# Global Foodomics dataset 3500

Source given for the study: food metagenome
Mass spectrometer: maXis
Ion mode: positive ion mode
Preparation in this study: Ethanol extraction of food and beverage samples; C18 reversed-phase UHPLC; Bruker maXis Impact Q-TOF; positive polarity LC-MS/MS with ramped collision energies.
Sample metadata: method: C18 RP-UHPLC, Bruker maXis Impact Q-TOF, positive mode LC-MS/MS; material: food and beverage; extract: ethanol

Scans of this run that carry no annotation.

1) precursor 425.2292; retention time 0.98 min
188.0701 999
205.0977 228
189.0728 152
146.0594 130
159.0923 48
144.0805 45
147.0635 27
132.0803 24
206.1002 24
190.0778 20

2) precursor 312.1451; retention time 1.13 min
151.0384 999
235.0585 358
85.0286 349
149.0602 267
237.0754 241
153.0513 120
144.1034 117
105.0324 84
107.0509 74
152.0427 69

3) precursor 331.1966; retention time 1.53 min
149.0588 999
105.0343 161
150.0630 111
110.0732 65
146.0621 50
329.1943 46
158.0920 43
180.0731 41

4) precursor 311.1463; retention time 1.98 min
311.1460 999
120.0807 144
309.1296 68
149.0569 58
129.1010 44

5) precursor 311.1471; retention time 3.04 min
311.1468 999
309.1306 189
149.0582 170
291.1195 46
84.0448 44
137.0575 43

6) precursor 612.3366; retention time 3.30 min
313.1517 999
295.1405 908
497.2734 881
479.2615 780
612.3352 727
469.2783 637
224.1051 627
371.1948 623
256.1294 563
242.1136 545

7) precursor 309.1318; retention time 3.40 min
309.1318 999
179.0677 130
293.1384 73
86.0963 71
291.1194 57
129.0984 47
159.0939 45
110.0701 43
307.1216 41
251.0842 39

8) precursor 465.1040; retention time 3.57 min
303.0503 999
304.0550 225
120.0821 162
129.1000 114
86.0980 92
110.0646 80
159.0927 80
159.0771 75
463.2119 59
221.1335 55

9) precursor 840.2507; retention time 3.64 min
566.1335 999
840.2510 380
567.1347 286
538.1378 251
584.1418 127
714.2214 121
564.1354 68
539.1374 67
568.1385 62
585.1492 56

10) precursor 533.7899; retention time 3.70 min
136.0754 999
280.1400 363
253.1195 223
505.2545 221
226.1181 207
110.0713 171
339.2019 144
129.1016 141
137.0791 108
372.1144 92

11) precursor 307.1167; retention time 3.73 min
307.1152 999
289.1046 506
146.0616 237
188.0728 102
290.1101 94
118.0666 77
144.0785 73
130.0673 68
170.0630 66
149.0976 56

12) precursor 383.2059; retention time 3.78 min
383.2059 999
381.1898 20
259.0847 17
299.1174 14
277.0936 9
365.1947 7
225.1102 7
367.2053 6
173.1288 6

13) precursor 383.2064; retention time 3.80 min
383.2057 999
381.1902 59
365.1758 23
213.1081 20
129.1042 19
225.1119 18
110.0714 17
321.2074 17
247.0872 16

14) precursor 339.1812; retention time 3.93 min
339.1802 999
337.1647 175
321.1724 147
151.0767 57
292.1914 45
337.1226 44
133.0634 41
320.1852 33
323.1804 31
274.1822 29

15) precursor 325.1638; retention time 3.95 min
325.1643 999
281.1761 109
159.1122 14
151.1111 14
189.1130 14
93.0723 13
179.1099 13

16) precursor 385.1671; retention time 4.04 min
383.2084 999
382.2061 283
323.1767 172
192.0677 159
209.1145 118
278.1872 112
120.0833 111
341.1852 110
385.1693 93
150.0933 87

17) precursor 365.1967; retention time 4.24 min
365.1962 999
363.1738 13
95.0881 9

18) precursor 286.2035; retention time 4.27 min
85.0290 999
286.2040 258
144.1043 154
227.1279 110
129.0778 54
149.0718 45
233.1168 42
86.0325 37
151.0752 33
111.0301 30

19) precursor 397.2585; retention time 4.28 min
397.2590 999
203.1201 107
249.1240 71
120.0807 66
146.1008 58
395.1699 39
136.0750 30
255.1016 29
283.1066 28
132.0799 27

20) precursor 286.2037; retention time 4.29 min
85.0292 999
144.1030 192
286.2042 177
227.1289 102
125.0957 39
86.0331 36
129.0779 31
97.1019 17
228.1321 15
60.0835 13

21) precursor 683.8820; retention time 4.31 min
159.1135 999
187.1093 494
363.1804 364
426.2482 351
610.3732 340
503.7990 302
369.2270 265
539.3350 221
352.2016 210
183.1513 209

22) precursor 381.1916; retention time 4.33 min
381.1908 999
265.1440 181
365.1957 109
363.1760 97
379.1737 65
139.0368 46
267.1550 41
266.1488 38
319.1187 37
345.1378 34

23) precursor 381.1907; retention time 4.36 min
381.1923 999
379.1753 95
267.1229 80
365.2022 72
363.1838 59
265.1411 55
366.1975 55
267.1519 45
364.1785 37
281.1144 30

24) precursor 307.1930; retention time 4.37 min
156.0779 999
108.0453 378
156.0115 376
92.0509 259
154.0634 108
173.0586 92
155.0682 89
245.1062 84
141.0530 55
218.0243 45

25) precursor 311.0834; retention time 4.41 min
156.0774 999
156.0131 512
108.0456 344
311.0848 288
92.0509 184
245.1066 144
154.0616 120
157.0819 115
155.0679 92
218.0229 81

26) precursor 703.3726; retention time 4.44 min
363.1806 999
364.1845 191
365.1962 154
367.2117 103
345.1693 25
366.1960 21

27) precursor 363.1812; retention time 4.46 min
363.1812 999
347.1870 97
125.0959 57
345.1756 41
121.1001 38
179.0662 35

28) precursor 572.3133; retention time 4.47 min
263.1419 999
173.1296 349
159.0930 292
120.0819 261
166.0874 254
201.1250 235
183.1503 132
136.0771 124
267.1360 119
110.0723 113

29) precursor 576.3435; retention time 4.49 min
263.1414 999
173.1297 334
201.1243 227
264.1442 192
86.0968 55
376.2246 42
314.2123 38
70.0656 35
166.0878 34
129.1037 29

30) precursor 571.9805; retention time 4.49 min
263.1424 999
173.1298 506
184.0741 459
120.0811 391
159.0938 293
166.0859 278
201.1263 213
136.0777 188
183.1497 179
267.1356 170

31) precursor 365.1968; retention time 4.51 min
365.1974 999
347.1865 127
363.1844 45
348.1860 20
349.1972 14
243.0905 12
345.1765 12
191.0736 12

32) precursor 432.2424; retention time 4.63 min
124.0405 999
432.2409 357
125.0971 142
147.1183 99
81.0707 87
99.0814 87
109.0654 86
248.1328 74
125.0429 71
121.1019 42

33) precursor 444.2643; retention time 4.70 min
136.0627 999
260.1532 465
444.2656 288
244.1217 119
125.0977 104
426.2557 99
261.1549 87
137.0652 67
216.1257 58
107.0866 49

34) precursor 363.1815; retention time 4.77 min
363.1812 999
115.0768 212
235.1351 101
179.0701 98
347.1873 94
195.1422 62
287.1146 57
361.1652 41
149.1341 39
135.0824 32

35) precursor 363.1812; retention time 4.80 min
363.1824 999
361.1584 171
195.1363 144
347.1787 128
149.1313 108
251.1313 75
93.0726 58
177.1251 55

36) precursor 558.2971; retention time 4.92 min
426.2545 999
427.2573 278
558.2976 270
136.0627 244
408.2435 48
291.1968 40
428.2606 38
109.0660 28
149.0962 27
137.0651 23

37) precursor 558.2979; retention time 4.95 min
426.2539 999
427.2572 265
558.2969 239
136.0621 215
291.1987 84
408.2457 47
149.0955 43
428.2565 41
137.0645 38
337.1106 25

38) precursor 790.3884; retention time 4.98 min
263.1414 999
264.1435 166
86.0977 100
70.0670 50
376.2272 47
546.2372 40
159.0930 31
265.1457 27
593.7741 25
537.2302 25

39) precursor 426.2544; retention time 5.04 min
136.0629 999
426.2544 786
408.2437 80
149.0976 77
109.0666 77
163.1131 74
137.0629 65
135.1179 64
291.1975 62
93.0710 54

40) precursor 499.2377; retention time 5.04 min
499.2381 999
315.1264 473
331.1934 242
497.3115 201
207.1007 196
481.2269 189
316.1320 151
332.2022 83
497.2180 67
313.1821 56

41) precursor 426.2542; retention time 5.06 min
136.0626 999
426.2533 561
149.0958 144
109.0658 90
408.2416 82
291.1964 81
145.1020 80
123.0812 71
163.1113 68
137.0652 60

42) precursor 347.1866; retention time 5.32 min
331.1904 999
207.1006 565
347.1821 559
259.0871 478
154.9436 441
189.0505 316
345.1662 289

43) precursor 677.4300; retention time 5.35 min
349.2024 999
351.2172 478
350.2056 223
352.2208 85
331.1921 42
207.1021 41
347.1848 20
353.2290 14
349.0424 14

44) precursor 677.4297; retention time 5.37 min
349.2014 999
351.2179 542
350.2038 236
353.2321 134
347.1865 81
352.2178 74
207.1019 71
349.0448 55
185.0106 55
331.1890 43

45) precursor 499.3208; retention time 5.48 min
499.3233 999
453.3150 141
454.3228 47
355.2405 38
497.3169 32
497.2852 31
187.1201 21
227.1494 16
365.1651 15
212.1321 15

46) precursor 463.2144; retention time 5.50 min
365.2361 999
291.2003 215
366.2378 194
227.1841 146
263.2030 100
121.1002 72
175.1132 71
107.0867 63
147.1192 61
135.1189 60

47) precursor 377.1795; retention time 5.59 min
377.1789 999
285.1481 92
271.1315 60
117.0310 53
362.1585 40
199.1102 34
314.1903 32
232.1051 31
272.1373 31
153.0408 29

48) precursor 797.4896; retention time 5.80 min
423.2795 999
505.3568 628
545.3900 412
277.2190 369
627.4692 308
383.2463 283
523.3672 275
424.2841 268
506.3650 266
563.3995 221

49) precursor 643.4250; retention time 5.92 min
333.2073 999
331.1913 177
334.2108 174
337.1067 58
335.2125 30
332.1951 26
329.1754 24
315.1987 16
330.1765 12
337.2386 11

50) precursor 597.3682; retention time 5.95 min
597.3676 999
409.2556 196
595.3511 119
353.2350 115
594.3419 55
125.0949 53
267.1283 52
595.2670 50
293.2158 46
441.2623 42

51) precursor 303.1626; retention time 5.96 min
174.0694 999
303.1627 992
175.0749 176
131.0500 67
133.0646 65
145.0663 43
121.0294 41
161.0605 39
147.0807 37
173.0613 33

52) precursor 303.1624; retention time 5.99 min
174.0693 999
303.1621 736
175.0750 176
131.0516 69
161.0614 59
133.0662 51
147.0818 47
95.0499 40
121.0284 38
173.0611 36

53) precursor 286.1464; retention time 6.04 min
201.0561 999
135.0452 335
143.0508 266
171.0462 230
115.0552 220
286.1480 199
173.0620 109
202.0607 104
151.1057 65
159.0457 53

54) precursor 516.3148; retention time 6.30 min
184.0751 999
104.1082 210
516.3148 204
125.0016 67
185.0768 43
86.0980 40
258.1117 32
498.3045 30
499.3078 20
105.1108 16

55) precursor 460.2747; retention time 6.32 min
119.0868 999
135.0817 543
107.0864 201
147.0691 69
129.0560 66
136.0848 61
225.1318 56
111.0455 44
261.1535 43
133.1001 40

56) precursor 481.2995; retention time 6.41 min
481.2970 999
163.1485 144
479.2806 87
259.0923 76
164.1534 63
95.0872 56
227.1417 51
215.1466 44
184.0754 44
291.1978 44

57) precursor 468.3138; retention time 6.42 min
184.0752 999
104.1077 177
468.3120 147
185.0786 80
125.0011 78
285.2469 50
86.0973 33
450.2966 30
258.1180 22
286.2503 22

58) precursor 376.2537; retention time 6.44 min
207.1012 999
259.0878 630
331.1913 393
241.0776 312
358.2385 120
223.0669 109
157.0690 77
260.0886 70
203.0594 65
125.0965 64

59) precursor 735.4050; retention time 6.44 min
379.1958 999
207.1015 226
380.1992 219
331.1918 125
381.1948 61
332.1944 22
208.1048 21
361.1831 10

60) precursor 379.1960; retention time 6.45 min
207.1011 999
379.1948 425
331.1917 422
259.0878 140
208.1049 83
241.0752 69
332.1964 61
260.0908 31
185.0491 25
223.0660 23

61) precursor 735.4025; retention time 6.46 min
379.1958 999
207.1017 270
380.1998 212
331.1923 127
381.1962 58
208.1054 25
332.1940 25
361.1857 11

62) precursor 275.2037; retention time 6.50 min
105.0710 999
119.0868 799
133.1020 572
147.1183 474
91.0551 402
131.0866 377
117.0718 286
145.1025 283
275.2035 280
159.1186 188

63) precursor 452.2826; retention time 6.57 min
311.2601 999
312.2637 235
280.2679 156
140.0691 61
281.2677 55
155.0129 53

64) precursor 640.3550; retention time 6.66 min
637.4637 999
337.2786 495
638.4674 356
556.3131 198
188.0949 186
331.1917 171
206.1026 95
637.3762 83
538.2988 82
338.2792 79

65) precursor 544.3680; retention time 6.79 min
134.0458 999
116.0357 290
88.0413 190
135.0509 135
269.1916 104
483.2529 86
409.3161 68
393.3174 62
391.3034 62
173.0973 61

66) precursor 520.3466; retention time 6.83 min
184.0755 999
104.1082 205
520.3461 202
125.0012 65
185.0784 64
86.0974 41
502.3351 39
337.2777 34
258.1131 29
105.1121 14

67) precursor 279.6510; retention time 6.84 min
184.0764 999
104.1090 354
154.9462 312
124.9994 270
198.9673 270
136.9328 261
190.9655 260
149.0168 240
131.0081 199
112.9898 189

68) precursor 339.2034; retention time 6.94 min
173.0983 999
145.1029 848
121.1024 686
163.1129 631
155.0878 563
135.1180 519
149.0973 457
129.0731 380
81.0350 359
107.0506 343

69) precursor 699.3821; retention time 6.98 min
361.1856 999
575.5084 193
362.1919 189
576.5068 99
696.3868 80
697.4924 77
365.1956 55
313.1768 53
696.5102 52
365.1150 51

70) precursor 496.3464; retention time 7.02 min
184.0754 999
496.3459 195
104.1088 185
125.0008 57
185.0779 55
313.2782 45
478.3326 40
86.0972 30
258.1126 29
105.1127 20

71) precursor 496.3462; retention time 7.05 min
184.0754 999
104.1076 244
496.3482 192
371.2273 164
236.1494 106
313.2782 82
185.0794 53
124.9991 46
478.3413 46
372.2249 40

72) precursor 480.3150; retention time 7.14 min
339.2939 999
340.2986 275
308.3001 201
153.0949 106
135.0826 83
437.1891 75
223.0989 75
291.2019 74
216.0707 65
455.2072 61

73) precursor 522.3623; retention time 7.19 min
184.0757 999
522.3614 248
104.1083 164
185.0790 53
125.0011 44
504.3487 42
258.1124 38
339.2956 29
86.0984 25
505.3541 21

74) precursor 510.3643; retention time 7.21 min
377.3248 999
378.3291 319
159.1190 210
157.1031 190
385.2983 72
379.3316 49
171.1198 39
253.1998 37
149.1352 36
160.1221 33

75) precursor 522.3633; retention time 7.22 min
184.0753 999
104.1089 207
522.3611 206
504.3449 63
339.2951 61
185.0814 51
385.2998 45
519.3357 43
86.0969 36
258.1155 30

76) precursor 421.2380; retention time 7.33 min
421.2382 999
321.1473 761
146.9846 430
419.1915 342
221.0583 302
322.1559 99
337.2108 89
203.0504 50
355.2126 40
123.0824 39

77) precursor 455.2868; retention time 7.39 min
179.0695 999
225.1311 698
279.1766 368
253.1660 320
149.0974 290
211.1176 236
281.1570 222
133.0886 208
441.3071 206

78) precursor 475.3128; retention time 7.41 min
179.1087 999
303.2366 483
215.1467 285
161.0980 205
233.1581 145
189.0921 120
304.2385 110
137.0624 85
125.1335 76
201.1282 75

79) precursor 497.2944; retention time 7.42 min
497.2940 999
371.2246 495
353.2131 145
372.2256 131
325.2181 120
354.2175 35
229.0872 32
495.2807 31
326.2226 26
373.2309 15

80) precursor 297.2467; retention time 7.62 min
183.1398 999
95.0874 321
169.1606 299
81.0719 148
109.1027 141
251.2376 131
121.1057 71
184.1430 71
153.1274 61
135.1178 55

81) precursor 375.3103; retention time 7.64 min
375.3083 999
250.1734 548
249.1663 507
235.1503 390
251.1803 361
195.1224 247
209.1332 210
157.1032 171
211.1514 146
223.1471 118

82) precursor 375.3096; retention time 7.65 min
375.3089 999
250.1743 790
249.1661 750
235.1518 497
209.1330 496
251.1812 392
223.1494 360
157.1024 252
211.1503 208
207.1208 179

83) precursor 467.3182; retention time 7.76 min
467.3186 999
465.3029 188
465.2370 43
133.0879 42
283.1813 29
374.2722 29
285.1816 26
449.3089 24

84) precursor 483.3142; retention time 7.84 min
355.2293 999
483.3148 379
356.2337 243
481.2969 58
373.2379 58
357.2353 44
151.0741 33
356.1607 12

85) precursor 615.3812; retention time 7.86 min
315.1968 999
291.2013 716
327.1596 708
601.3578 521
145.1032 205
149.0972 170
105.0714 143
589.3505 130
297.1876 129
145.0698 107

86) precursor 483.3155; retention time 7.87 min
355.2313 999
483.3169 489
481.3016 384
356.2322 245
151.0738 62
357.2328 49
463.2863 45
481.5547 44

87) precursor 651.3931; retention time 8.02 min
184.0758 999
363.1840 144
337.1057 111
651.3936 87
649.3783 86
185.0773 59
364.1893 56
338.1158 55
125.0007 54
259.1733 51

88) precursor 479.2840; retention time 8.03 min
479.2838 999
371.2243 769
372.2275 167
353.2150 166
325.2179 150
229.0858 77
326.2190 76
354.2169 41
355.2307 25
373.2295 24

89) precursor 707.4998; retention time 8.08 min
707.5019 999
704.4869 81
705.4886 43
705.4431 24
365.1188 16
505.3145 15
184.0732 14
611.4741 14
133.0862 12
291.2347 11

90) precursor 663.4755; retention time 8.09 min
663.4746 999
381.1961 23
622.0518 12
291.1979 11
519.4139 11
661.4450 10
133.0865 10
661.3983 9
184.0776 8
623.0405 7

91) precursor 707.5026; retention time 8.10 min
707.5019 999
704.4985 150
705.4932 96
184.0715 41
291.2324 39
133.0878 38
563.4319 32
611.4663 29
609.4565 28

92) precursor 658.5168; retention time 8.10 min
133.0873 999
459.2833 552
89.0618 463
177.1148 373
658.5219 170
519.4111 123
381.1944 105
561.3784 98
460.2910 89
147.1181 86

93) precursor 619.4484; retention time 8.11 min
619.4481 999
540.0139 567
477.9960 189
558.0234 167
475.9991 133
393.9763 110
455.9940 90
415.9795 66
331.9582 64
413.9803 54

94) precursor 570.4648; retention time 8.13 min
133.0879 999
89.0616 503
371.2350 493
177.1167 380
372.2323 195
327.2039 78
221.1442 75
134.0899 72

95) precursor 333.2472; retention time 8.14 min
149.1337 999
107.0871 517
93.0718 414
121.1020 348
147.1187 324
135.1184 315
149.0594 254
95.0877 194
163.1500 189
219.2129 185

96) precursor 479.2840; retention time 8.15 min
479.2826 999
371.2231 495
325.2190 188
372.2278 141
353.2133 132
133.0871 61
326.2261 51
229.0858 50
354.2209 39
355.2299 33

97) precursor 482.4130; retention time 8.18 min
479.2857 999
133.0882 622
371.2234 496
283.1788 469
480.2893 413
89.0601 308
480.5536 258
373.2393 215
372.2237 184
325.2154 176

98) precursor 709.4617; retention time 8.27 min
367.2491 999
709.4594 830
368.2544 207
365.1116 123
133.0893 100
707.5010 97
706.4916 97
277.2165 70
377.2164 62
333.1915 59

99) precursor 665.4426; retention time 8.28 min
665.4418 999
333.1942 56
622.0459 47
377.2215 45
133.0886 40
289.1738 24
663.4754 24
89.0626 18
166.0955 18
662.9332 17

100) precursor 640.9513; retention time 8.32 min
133.0898 999
89.0622 791
158.0960 721
333.1932 671
177.1156 656
377.2236 452
639.3940 376
289.1643 330
419.2403 293
639.4462 291

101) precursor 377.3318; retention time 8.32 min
157.1052 999
377.3304 866
159.1202 490
149.1365 143
158.1093 122
142.0801 96
171.1208 89
197.1371 81
160.1251 56
251.1846 55

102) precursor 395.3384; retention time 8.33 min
211.1523 999
157.1042 695
251.1832 678
253.1994 504
159.1188 460
213.1679 458
377.3278 442
199.1526 430
225.1681 425
185.1353 402

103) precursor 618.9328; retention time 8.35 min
540.0156 999
477.9961 400
558.0239 368
393.9791 221
455.9974 210
476.0032 204
415.9786 151
413.9893 125
331.9612 109
541.0186 98

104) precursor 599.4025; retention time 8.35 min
599.3988 999
133.0872 44
333.1954 30
89.0612 29
596.3901 28
377.2214 26
289.1689 23
597.3933 22
177.1171 16
596.8947 13

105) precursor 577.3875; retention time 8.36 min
577.3850 999
333.1937 39
574.3770 36
377.2226 35
133.0881 31
574.8804 26
289.1682 21
89.0614 21
177.1146 15
375.2036 12

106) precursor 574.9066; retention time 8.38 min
333.1947 999
133.0878 908
377.2206 831
89.0617 598
289.1667 592
177.1162 564
158.0941 396
144.0795 317
221.1441 251
151.0980 244

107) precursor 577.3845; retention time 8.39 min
577.3849 999
133.0886 40
333.1943 34
574.3792 33
289.1683 29
574.8737 29
377.2206 21
575.5165 15
166.0921 15
177.1143 14

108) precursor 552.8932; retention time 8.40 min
133.0887 999
377.2231 926
333.1942 848
89.0621 511
289.1670 492
177.1142 482
151.0982 310
144.0808 273
375.2058 255
419.2384 241

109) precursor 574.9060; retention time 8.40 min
333.1915 999
133.0875 963
289.1696 877
377.2206 701
177.1154 600
334.1935 383
166.0934 378
158.0951 375
117.0919 357
189.1313 331

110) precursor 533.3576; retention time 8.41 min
533.3574 999
333.1943 44
530.3500 34
377.2213 32
133.0878 28
530.8514 26
289.1681 24
177.1149 22
89.0602 22
531.3486 15

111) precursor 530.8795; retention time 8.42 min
133.0882 999
333.1938 865
377.2182 515
289.1681 480
89.0615 452
177.1149 398
117.0930 257
421.2486 254
375.2043 235
419.2309 211

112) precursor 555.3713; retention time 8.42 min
555.3699 999
552.3594 41
552.8649 35
133.0893 30
333.1933 30
177.1136 28
377.2175 22
289.1658 22
89.0608 18
553.3586 15

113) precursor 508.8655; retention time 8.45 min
133.0872 999
333.1941 934
377.2186 636
289.1659 536
89.0613 409
177.1143 396
379.3435 272
375.2029 248
421.2444 237
145.1046 211

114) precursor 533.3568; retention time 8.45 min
533.3566 999
530.3459 34
133.0872 33
377.2207 32
333.1908 25
530.8489 25
289.1670 25
419.2312 23
156.0288 17
421.2535 16

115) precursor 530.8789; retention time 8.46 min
133.0873 999
177.1142 860
377.2198 824
333.1945 590
89.0610 551
117.0938 458
289.1658 394
144.0826 370
85.1031 345
166.0936 302

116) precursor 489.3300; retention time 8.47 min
489.3293 999
333.1937 74
133.0881 66
486.3209 65
486.8216 61
377.2223 49
289.1666 40
89.0605 30
177.1142 27
487.3228 20

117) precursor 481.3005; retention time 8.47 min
481.3005 999
355.2303 374
356.2336 100
373.2414 22
333.1955 22
289.1665 16
377.2231 12
89.0618 10
357.2350 9
133.0871 7

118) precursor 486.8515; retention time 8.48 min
333.1938 999
377.2208 795
133.0887 636
289.1659 542
89.0614 414
177.1146 414
375.2045 301
484.3137 284
413.2927 217
334.1967 212
